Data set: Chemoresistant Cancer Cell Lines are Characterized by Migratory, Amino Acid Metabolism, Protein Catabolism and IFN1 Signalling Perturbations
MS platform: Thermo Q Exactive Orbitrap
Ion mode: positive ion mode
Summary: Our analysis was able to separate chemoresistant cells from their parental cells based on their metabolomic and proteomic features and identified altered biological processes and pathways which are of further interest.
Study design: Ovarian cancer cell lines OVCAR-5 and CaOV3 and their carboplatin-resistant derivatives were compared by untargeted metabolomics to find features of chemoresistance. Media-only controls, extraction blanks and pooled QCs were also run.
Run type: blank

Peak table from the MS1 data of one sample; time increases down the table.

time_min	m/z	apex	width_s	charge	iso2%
15.25	100.7530	3.7e5	11	-	-
15.26	413.8601	8.7e5	53	-	-
15.26	716.7644	7.7e5	5	-	-
15.26	448.8510	7.1e5	8	-	-
15.26	147.0007	5.9e5	5	-	-
15.28	212.0329	1.2e6	44	-	-
15.28	612.8330	9.8e5	16	-	-
15.28	464.8576	7.9e5	78	-	-
15.28	160.1809	6.8e5	8	-	-
15.28	528.8525	5.3e5	6	-	-
15.29	144.9599	1.1e6	6	-	-
15.29	249.1847	6.5e5	16	-	-
15.29	146.9966	5.4e5	9	-	-
15.31	1199.7443	1.0e6	18	-	-
15.31	192.1384	6.7e5	13	-	-
15.31	103.9589	5.6e5	7	-	-
15.32	991.7574	8.2e5	7	-	-
15.32	402.8543	7.4e5	15	-	-
15.32	610.9165	7.0e5	26	-	-
15.32	509.8502	6.1e5	13	-	-
15.34	404.7340	1.1e6	20	-	-
15.34	1022.7591	7.4e5	5	-	-
15.34	168.9312	7.0e5	10	-	-
15.34	938.7785	6.6e5	7	-	-
15.35	1190.2258	1.1e6	28	-	-
15.35	664.3493	1.0e6	28	-	-
15.35	950.7379	9.5e5	7	-	-
15.35	770.8138	7.9e5	11	-	-
15.35	95.8677	6.8e5	7	-	-
15.35	1034.7186	6.6e5	6	-	-
15.35	444.9055	6.5e5	16	-	-
15.35	283.8187	5.7e5	6	-	-
15.37	98.3106	1.1e6	36	-	-
15.37	581.8387	8.7e5	17	-	-
15.37	633.3488	8.2e5	9	-	-
15.37	92.0584	4.9e5	102	-	-
15.37	442.8759	4.2e5	26	-	-
15.38	677.8139	9.4e5	35	-	-
15.38	144.9624	8.7e5	12	-	-
15.38	1211.7068	7.6e5	11	-	-
15.38	675.8414	6.7e5	10	-	-
15.38	186.9567	6.2e5	19	-	-
15.38	323.8507	5.4e5	11	-	-
15.40	686.3292	7.8e5	17	-	-
15.41	1148.2330	1.2e6	96	-	-
15.41	820.8217	7.4e5	16	-	-
15.43	1169.7144	8.1e5	35	-	-
15.43	382.8800	7.4e5	19	-	-
15.43	980.7698	6.2e5	16	-	-
15.44	1264.6867	1.1e6	13	-	-
15.44	86.5364	1.1e6	9	-	-
15.44	812.8058	8.9e5	25	-	-
15.46	706.8401	8.5e5	9	-	-
15.46	916.7975	8.3e5	9	-	-
15.46	1126.2515	8.1e5	15	-	-
15.46	217.1048	5.4e5	16	-	-
15.47	128.9173	8.6e5	9	-	-
15.47	253.9317	5.6e5	14	-	-
15.50	144.9978	1.0e6	10	-	-
15.50	209.9727	1.0e6	67	-	-
15.50	448.8510	7.1e5	16	-	-
15.52	1084.2589	1.1e6	37	-	-
15.52	854.7955	9.9e5	13	-	-
15.52	1190.2222	9.6e5	12	-	-
15.52	425.8680	8.2e5	46	-	-
15.52	105.1994	6.8e5	65	-	-
15.53	95.8674	5.8e5	6	-	-
15.53	95.0605	5.4e5	19	-	-
15.55	86.5363	1.2e6	8	-	-
15.55	213.9395	7.0e5	54	-	-
15.56	823.7963	1.3e6	35	-	-
15.56	656.8340	7.5e5	7	-	-
15.56	173.0787	5.6e5	14	-	-
15.56	323.8513	5.4e5	9	-	-
15.58	665.8210	1.0e6	39	-	-
15.58	959.7565	1.0e6	46	-	-
15.58	826.7385	8.9e5	8	-	-
15.58	444.9060	8.6e5	33	-	-
15.58	677.8124	8.0e5	9	-	-
15.58	426.8690	7.3e5	15	-	-
15.58	393.8629	4.6e5	11	-	-
15.59	158.1653	9.2e5	52	-	-
15.61	274.8973	1.2e6	128	-	-
15.61	938.7782	9.7e5	15	-	-
15.61	1106.7441	9.7e5	23	-	-
15.61	572.8520	9.4e5	83	-	-
15.61	1085.7307	9.0e5	33	-	-
15.61	1075.7436	7.8e5	37	-	-
15.61	1199.7444	7.5e5	11	-	-
15.61	382.8801	7.2e5	54	-	-
15.61	95.8677	6.8e5	5	-	-
15.61	105.1992	6.6e5	6	-	-
15.61	292.9206	4.3e5	7	-	-
15.61	128.2162	3.5e5	8	-	-
15.62	144.9663	1.1e6	11	-	-
15.62	706.8412	1.1e6	14	-	-
15.62	168.9313	9.4e5	13	-	-
15.64	865.2867	8.6e5	9	-	-
15.65	1251.7228	1.1e6	89	-	-
15.65	1095.7520	9.7e5	14	-	-
